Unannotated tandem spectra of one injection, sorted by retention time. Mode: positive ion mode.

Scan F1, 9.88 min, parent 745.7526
m/e & int (%) \\
88.1136 & 39 \\
184.0732 & 3 \\
341.2096 & 9 \\
369.3633 & 4 \\
370.3629 & 7 \\
371.3821 & 3 \\
377.2728 & 6 \\
538.5169 & 4 \\
687.5797 & 18 \\
709.5356 & 9 \\
709.5530 & 34 \\
709.5853 & 12 \\
745.7462 & 100 \\

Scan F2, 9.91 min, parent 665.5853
m/e & int (%) \\
279.2349 & 5 \\
297.2400 & 12 \\
367.3359 & 9 \\
369.3519 & 100 \\
370.3568 & 7 \\
383.3321 & 6 \\
385.3431 & 6 \\
648.6691 & 4 \\
665.5858 & 48 \\

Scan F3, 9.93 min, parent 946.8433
m/e & int (%) \\
311.2358 & 5 \\
337.2723 & 5 \\
599.5040 & 48 \\
600.5072 & 100 \\
601.5073 & 100 \\
624.4964 & 6 \\
625.5128 & 5 \\
626.5210 & 5 \\
627.5243 & 11 \\
629.5472 & 8 \\
631.5696 & 5 \\
633.5796 & 15 \\
647.5045 & 11 \\
648.5056 & 42 \\
649.5090 & 48 \\
651.5280 & 7 \\
893.8006 & 9 \\
911.7354 & 6 \\
911.8053 & 83 \\
929.7432 & 43 \\

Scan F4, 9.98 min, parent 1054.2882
m/e & int (%) \\
124.9990 & 5 \\
184.0725 & 100 \\
185.0773 & 21 \\
186.0763 & 5 \\
221.0829 & 5 \\
281.0538 & 12 \\
341.0170 & 12 \\
355.0664 & 34 \\
415.0445 & 5 \\
429.0861 & 25 \\
503.1039 & 10 \\
503.1148 & 10 \\
769.6309 & 4 \\
796.6855 & 20 \\
797.6581 & 7 \\
797.6786 & 19 \\
797.7110 & 7 \\
1002.7828 & 5 \\
1018.8206 & 7 \\

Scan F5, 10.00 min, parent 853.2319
m/e & int (%) \\
547.7537 & 2 \\
547.7653 & 4 \\
548.7697 & 40 \\
549.7770 & 20 \\
550.7700 & 5 \\
611.8776 & 4 \\
612.8850 & 23 \\
613.8921 & 9 \\
849.6699 & 6 \\
849.6984 & 6 \\
853.2286 & 100 \\

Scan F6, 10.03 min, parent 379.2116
m/e & int (%) \\
88.1123 & 4 \\
149.0244 & 55 \\
173.0957 & 17 \\
214.9553 & 100 \\
256.9566 & 7 \\
276.9750 & 14 \\
323.1278 & 23 \\

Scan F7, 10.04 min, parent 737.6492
m/e & int (%) \\
59.0641 & 5 \\
59.0710 & 4 \\
365.3169 & 12 \\
369.3451 & 7 \\
369.3544 & 14 \\
369.3635 & 5 \\
370.3515 & 14 \\
397.3796 & 5 \\
398.3509 & 5 \\
399.3841 & 7 \\
432.2862 & 5 \\
449.2906 & 11 \\
539.4417 & 9 \\
684.5282 & 6 \\
702.5630 & 18 \\
702.5992 & 23 \\
719.7515 & 63 \\
720.5738 & 20 \\
720.7377 & 30 \\
737.6469 & 100 \\

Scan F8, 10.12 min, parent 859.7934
m/e & int (%) \\
559.4703 & 4 \\
560.4736 & 9 \\
561.4861 & 55 \\
562.4899 & 100 \\
564.5060 & 8 \\
574.4904 & 5 \\
576.5047 & 6 \\
586.4912 & 6 \\
588.5063 & 5 \\
599.5006 & 31 \\
600.5056 & 68 \\
602.5195 & 6 \\
824.7182 & 4 \\
842.7278 & 45 \\

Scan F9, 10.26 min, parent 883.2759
m/e & int (%) \\
239.2375 & 1 \\
245.2264 & 2 \\
261.2174 & 1 \\
263.2359 & 3 \\
313.2727 & 2 \\
337.2715 & 2 \\
525.4530 & 1 \\
573.4813 & 10 \\
575.4960 & 20 \\
576.7233 & 1 \\
577.0696 & 3 \\
577.5150 & 8 \\
577.8123 & 2 \\
578.8105 & 17 \\
579.8219 & 22 \\
580.8284 & 15 \\
581.8344 & 5 \\
582.8270 & 1 \\
599.4985 & 18 \\
601.5103 & 11 \\
603.5364 & 1 \\
609.8682 & 1 \\
610.8682 & 13 \\
611.8733 & 11 \\
612.8814 & 6 \\
613.8835 & 3 \\
627.5083 & 1 \\
837.7188 & 1 \\
837.7479 & 1 \\
855.7355 & 9 \\
872.7479 & 1 \\
872.7778 & 1 \\
883.2692 & 100 \\

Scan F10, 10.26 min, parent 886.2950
m/e & int (%) \\
564.5047 & 3 \\
580.8268 & 4 \\
581.8330 & 56 \\
582.8344 & 4 \\
613.8878 & 28 \\
614.8973 & 3 \\
867.8308 & 3 \\
886.2928 & 100 \\

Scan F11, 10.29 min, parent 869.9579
m/e & int (%) \\
184.0787 & 49 \\
277.2223 & 54 \\
369.3589 & 78 \\
370.3496 & 62 \\
551.4903 & 57 \\
599.4980 & 40 \\
613.4562 & 100 \\
613.4886 & 80 \\
782.5613 & 89 \\

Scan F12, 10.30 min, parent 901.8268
m/e & int (%) \\
575.5026 & 5 \\
576.5049 & 5 \\
577.5126 & 6 \\
597.8619 & 7 \\
599.5026 & 14 \\
600.5056 & 33 \\
601.5115 & 79 \\
602.5174 & 100 \\
603.5252 & 100 \\
604.5287 & 77 \\
605.5412 & 6 \\
606.5418 & 4 \\
627.5238 & 6 \\
628.5338 & 5 \\
866.7597 & 8 \\
884.7678 & 79 \\

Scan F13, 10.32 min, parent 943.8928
m/e & int (%) \\
88.1136 & 100 \\
89.1168 & 9 \\

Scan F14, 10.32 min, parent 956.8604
m/e & int (%) \\
88.1133 & 3 \\
102.1287 & 17 \\
291.2338 & 1 \\
631.5239 & 1 \\
652.6015 & 2 \\
939.7660 & 9 \\
956.8564 & 100 \\

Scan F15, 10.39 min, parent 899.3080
m/e & int (%) \\
203.1798 & 4 \\
269.2265 & 5 \\
287.2360 & 10 \\
313.2735 & 9 \\
339.2892 & 9 \\
551.5025 & 7 \\
575.5021 & 20 \\
576.5030 & 10 \\
577.5175 & 100 \\
578.5211 & 48 \\
599.5018 & 27 \\
600.5064 & 13 \\
601.5180 & 13 \\
602.5193 & 7 \\
625.5179 & 39 \\
626.5198 & 22 \\
881.7580 & 18 \\
882.7564 & 19 \\
899.3011 & 6 \\

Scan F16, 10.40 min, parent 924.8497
m/e & int (%) \\
295.2426 & 5 \\
313.2580 & 18 \\
339.2900 & 9 \\
575.5031 & 37 \\
577.5175 & 100 \\
601.5183 & 14 \\
603.5334 & 28 \\
625.5173 & 77 \\
627.5331 & 28 \\
651.5330 & 98 \\
889.7613 & 8 \\
907.7725 & 92 \\
921.8208 & 8 \\

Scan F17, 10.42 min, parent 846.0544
m/e & int (%) \\
225.1411 & 14 \\
407.2022 & 9 \\
521.4601 & 31 \\
523.4666 & 10 \\
523.4864 & 63 \\
537.4816 & 26 \\
549.4769 & 100 \\
549.5139 & 11 \\
551.4907 & 35 \\
551.5159 & 37 \\
577.5144 & 52 \\
577.5367 & 11 \\
758.5400 & 53 \\
758.5662 & 78 \\
758.5984 & 44 \\

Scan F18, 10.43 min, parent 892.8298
m/e & int (%) \\
59.0637 & 1 \\
88.1131 & 18 \\
323.0872 & 1 \\
323.1005 & 2 \\
339.1071 & 1 \\
369.3590 & 1 \\
552.5037 & 1 \\
575.3718 & 3 \\
575.4077 & 1 \\
576.4947 & 2 \\
577.5182 & 4 \\
578.5316 & 2 \\
579.5250 & 1 \\
591.3635 & 2 \\
593.3848 & 1 \\
601.5011 & 1 \\
636.6255 & 3 \\
815.6144 & 1 \\
815.6351 & 1 \\
827.6423 & 5 \\
827.6707 & 8 \\
827.7002 & 1 \\
845.6868 & 11 \\
857.6742 & 1 \\
857.7025 & 20 \\
874.8532 & 1 \\
875.6967 & 8 \\
875.7475 & 2 \\
889.9509 & 2 \\
892.8258 & 100 \\

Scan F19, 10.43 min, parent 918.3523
m/e & int (%) \\
611.9116 & 6 \\
612.8835 & 34 \\
613.8887 & 100 \\
614.8974 & 34 \\
615.5138 & 6 \\
615.8940 & 5 \\
915.3965 & 5 \\
918.3467 & 74 \\

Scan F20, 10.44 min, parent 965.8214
m/e & int (%) \\
59.0628 & 5 \\
601.5108 & 1 \\
603.5087 & 1 \\
610.8710 & 1 \\
611.8835 & 1 \\
611.9185 & 1 \\
612.8826 & 13 \\
613.8849 & 22 \\
614.8923 & 13 \\
615.5095 & 6 \\
615.8983 & 4 \\
641.4455 & 1 \\
879.7280 & 1 \\
880.7446 & 9 \\
905.6685 & 1 \\
918.3434 & 4 \\
921.6906 & 2 \\
921.7320 & 2 \\
948.7161 & 2 \\
965.8213 & 100 \\

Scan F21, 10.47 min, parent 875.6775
m/e & int (%) \\
263.2376 & 8 \\
265.2532 & 4 \\
313.2743 & 4 \\
575.5023 & 72 \\
576.5053 & 92 \\
577.5170 & 69 \\
578.5201 & 85 \\
601.5178 & 75 \\
602.5212 & 100 \\
603.5364 & 6 \\
604.5357 & 13 \\
840.7498 & 8 \\
858.7624 & 43 \\
872.9764 & 8 \\

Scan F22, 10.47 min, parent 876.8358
m/e & int (%) \\
575.5029 & 32 \\
576.5054 & 86 \\
577.5101 & 100 \\
578.5203 & 78 \\
579.5240 & 80 \\
601.5185 & 30 \\
602.5212 & 88 \\
603.5244 & 99 \\
604.5379 & 5 \\
605.5411 & 6 \\
841.7526 & 5 \\
859.7639 & 32 \\
873.9749 & 7 \\

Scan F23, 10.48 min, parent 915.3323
m/e & int (%) \\
609.8665 & 11 \\
610.8715 & 75 \\
611.8784 & 79 \\
612.8843 & 59 \\
613.8912 & 27 \\
614.8916 & 4 \\
912.3820 & 3 \\
915.3291 & 100 \\

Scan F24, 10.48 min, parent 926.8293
m/e & int (%) \\
578.5215 & 8 \\
579.5226 & 7 \\
599.5016 & 47 \\
601.5170 & 33 \\
603.5329 & 9 \\
604.5369 & 10 \\
605.5392 & 9 \\
625.5148 & 4 \\
627.5320 & 52 \\
629.5493 & 100 \\
652.5373 & 5 \\
653.5446 & 5 \\
891.7770 & 5 \\
909.7884 & 61 \\

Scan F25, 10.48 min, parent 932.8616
m/e & int (%) \\
74.0978 & 1 \\
88.1132 & 11 \\
102.1286 & 10 \\
369.3570 & 1 \\
599.4850 & 1 \\
599.5097 & 1 \\
601.5300 & 1 \\
603.5358 & 1 \\
624.4966 & 1 \\
627.5389 & 2 \\
629.5443 & 3 \\
649.4849 & 1 \\
650.6508 & 1 \\
879.7302 & 1 \\
897.8768 & 1 \\
909.7751 & 1 \\
929.8402 & 2 \\
932.8584 & 100 \\

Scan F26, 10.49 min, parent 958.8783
m/e & int (%) \\
102.1292 & 41 \\
958.8743 & 100 \\

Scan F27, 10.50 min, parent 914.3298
m/e & int (%) \\
608.8585 & 5 \\
609.8653 & 46 \\
610.8720 & 50 \\
611.8778 & 40 \\
612.8840 & 24 \\
613.8889 & 10 \\
914.3226 & 100 \\

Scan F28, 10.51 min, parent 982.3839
m/e & int (%) \\
88.1135 & 15 \\
319.1957 & 1 \\
599.5046 & 1 \\
601.5244 & 1 \\
603.5338 & 1 \\
656.4899 & 1 \\
922.3138 & 1 \\
923.3018 & 4 \\
923.3312 & 1 \\
964.7880 & 1 \\
965.7154 & 1 \\
965.7351 & 2 \\
982.3915 & 100 \\

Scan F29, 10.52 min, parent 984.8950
m/e & int (%) \\
88.1137 & 4 \\
102.1290 & 25 \\
967.8152 & 2 \\
984.8879 & 100 \\

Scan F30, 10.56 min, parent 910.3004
m/e & int (%) \\
102.1282 & 16 \\
103.1315 & 2 \\
103.1391 & 1 \\
313.2791 & 1 \\
315.2677 & 1 \\
357.0664 & 1 \\
369.3548 & 1 \\
579.5236 & 2 \\
604.8306 & 1 \\
605.8401 & 18 \\
606.8469 & 20 \\
607.8515 & 17 \\
608.8547 & 12 \\
609.8619 & 16 \\
610.8767 & 5 \\
611.3013 & 1 \\
611.8881 & 8 \\
612.8802 & 4 \\
815.3649 & 1 \\
905.7628 & 12 \\
910.3046 & 100 \\

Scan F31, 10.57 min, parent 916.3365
m/e & int (%) \\
602.5270 & 2 \\
610.8734 & 4 \\
611.8790 & 41 \\
612.8850 & 37 \\
613.8914 & 14 \\
616.5406 & 2 \\
618.5550 & 2 \\
916.3397 & 100 \\

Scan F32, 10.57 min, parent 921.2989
m/e & int (%) \\
88.1135 & 100 \\
614.8969 & 7 \\
615.8961 & 13 \\
616.9016 & 12 \\
904.3495 & 10 \\
921.2980 & 64 \\

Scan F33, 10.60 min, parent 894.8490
m/e & int (%) \\
88.1131 & 20 \\
369.3573 & 1 \\
577.3764 & 1 \\
577.5190 & 2 \\
578.5046 & 1 \\
829.6669 & 1 \\
847.6709 & 2 \\
859.6845 & 1 \\
859.7090 & 6 \\
877.7192 & 1 \\
894.8431 & 100 \\

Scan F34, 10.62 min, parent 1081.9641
m/e & int (%) \\
149.0234 & 1 \\
184.0732 & 11 \\
279.1591 & 1 \\
369.3515 & 1 \\
370.3547 & 1 \\
391.2833 & 11 \\
392.2880 & 5 \\
690.6109 & 1 \\
691.6197 & 2 \\
797.6871 & 4 \\
1081.9576 & 100 \\

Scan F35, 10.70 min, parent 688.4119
m/e & int (%) \\
369.3476 & 100 \\
370.3527 & 16 \\
671.6149 & 6 \\

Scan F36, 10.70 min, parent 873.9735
m/e & int (%) \\
184.0766 & 8 \\
369.3550 & 7 \\
474.3515 & 7 \\
573.4974 & 5 \\
573.5258 & 6 \\
574.4863 & 9 \\
574.5062 & 11 \\
575.5079 & 72 \\
575.5519 & 5 \\
576.1367 & 4 \\
576.5085 & 76 \\
576.5391 & 34 \\
577.5180 & 26 \\
578.5377 & 5 \\
578.5682 & 15 \\
591.5321 & 9 \\
599.4792 & 9 \\
599.5058 & 29 \\
600.5061 & 65 \\
601.5009 & 5 \\
601.5223 & 15 \\
602.5098 & 10 \\
776.5794 & 5 \\
786.5914 & 100 \\
800.7164 & 26 \\
837.8303 & 5 \\
855.8623 & 18 \\
856.7065 & 9 \\
856.7436 & 60 \\
856.7808 & 14 \\

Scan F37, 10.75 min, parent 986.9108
m/e & int (%) \\
88.1134 & 4 \\
102.1289 & 15 \\
369.3544 & 1 \\
682.6469 & 1 \\
969.7037 & 1 \\
986.9060 & 100 \\

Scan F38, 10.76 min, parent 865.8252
m/e & int (%) \\
537.4916 & 6 \\
563.4976 & 20 \\
564.5104 & 43 \\
565.5175 & 55 \\
566.5215 & 98 \\
577.5198 & 48 \\
578.5233 & 86 \\
579.5364 & 6 \\
580.5481 & 10 \\
591.5338 & 50 \\
592.5400 & 100 \\
593.5480 & 5 \\
605.5494 & 9 \\
606.5558 & 28 \\
608.5614 & 4 \\

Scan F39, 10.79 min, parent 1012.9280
m/e & int (%) \\
88.1136 & 5 \\
102.1280 & 12 \\
369.3407 & 3 \\
579.5378 & 3 \\
845.5513 & 2 \\
905.6637 & 8 \\
935.6850 & 6 \\
952.5038 & 2 \\
952.7586 & 3 \\
952.7770 & 1 \\
959.6913 & 2 \\
977.7089 & 3 \\
977.8599 & 4 \\
995.7079 & 7 \\
995.7466 & 6 \\
995.7957 & 3 \\
995.8603 & 2 \\
995.8915 & 4 \\
1012.9265 & 100 \\

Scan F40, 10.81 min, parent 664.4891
m/e & int (%) \\
103.1282 & 6 \\
124.9727 & 6 \\
295.2301 & 13 \\
340.2307 & 14 \\
367.3442 & 11 \\
369.3491 & 100 \\
370.3477 & 29 \\
439.2185 & 36 \\
495.2485 & 13 \\
496.2560 & 21 \\
496.2772 & 38 \\
552.3372 & 27 \\
577.4133 & 18 \\
608.3676 & 47 \\
629.3202 & 14 \\
646.5712 & 19 \\
647.5011 & 10 \\
647.5328 & 36 \\
647.5585 & 10 \\
647.5854 & 5 \\
647.6647 & 24 \\
647.6967 & 32 \\

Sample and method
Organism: Rattus norvegicus
This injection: time: 52 weeks of diet; method: reversed phase LC-QTOF; material: plasma; genotype: high capacity runner; treatment: ad libitum feeding; feeding state: Fast
Title: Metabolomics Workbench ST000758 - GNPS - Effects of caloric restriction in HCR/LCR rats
